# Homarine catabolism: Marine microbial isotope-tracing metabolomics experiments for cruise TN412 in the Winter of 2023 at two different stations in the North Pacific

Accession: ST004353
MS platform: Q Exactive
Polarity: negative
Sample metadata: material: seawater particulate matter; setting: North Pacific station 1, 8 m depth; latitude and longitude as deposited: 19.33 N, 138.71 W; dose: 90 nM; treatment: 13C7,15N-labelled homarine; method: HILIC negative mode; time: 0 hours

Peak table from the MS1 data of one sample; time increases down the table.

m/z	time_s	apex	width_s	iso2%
249.423	1440	4.5e4	7	-
192.041	1441	7.3e4	27	-
119.035	1441	6.8e4	28	-
77.013	1441	5.4e4	28	-
277.918	1441	5.1e4	9	-
75.993	1442	4.6e5	23	-
248.922	1442	6.6e4	13	-
64.018	1442	5.9e4	14	-
174.041	1442	5.1e4	9	-
170.056	1443	1.1e5	32	-
61.998	1443	8.5e4	31	-
99.008	1443	8.4e4	22	-
130.013	1443	7.4e4	17	-
157.061	1443	6.9e4	14	-
197.068	1443	6.8e4	19	-
310.904	1443	5.9e4	5	-
66.017	1443	5.7e4	13	-
131.045	1443	5.7e4	12	-
174.974	1443	5.1e4	17	-
138.019	1444	9.0e4	31	-
147.055	1444	8.7e4	26	-
304.921	1444	7.9e4	17	-
140.034	1444	5.9e4	29	-
123.038	1445	1.1e5	17	-
117.045	1445	6.3e4	28	-
164.065	1445	6.1e4	34	-
219.052	1445	4.7e4	18	-
292.906	1446	1.3e5	6	-
232.084	1446	8.2e4	29	-
407.869	1446	7.2e4	5	-
125.071	1446	6.4e4	20	-
112.998	1446	6.3e4	27	-
142.025	1446	5.8e4	16	-
365.884	1446	5.6e4	5	-
153.049	1446	5.5e4	10	-
93.019	1446	5.4e4	28	-
145.025	1446	4.8e4	9	-
226.073	1446	4.8e4	5	-
207.088	1447	8.2e4	29	-
171.040	1447	6.8e4	14	-
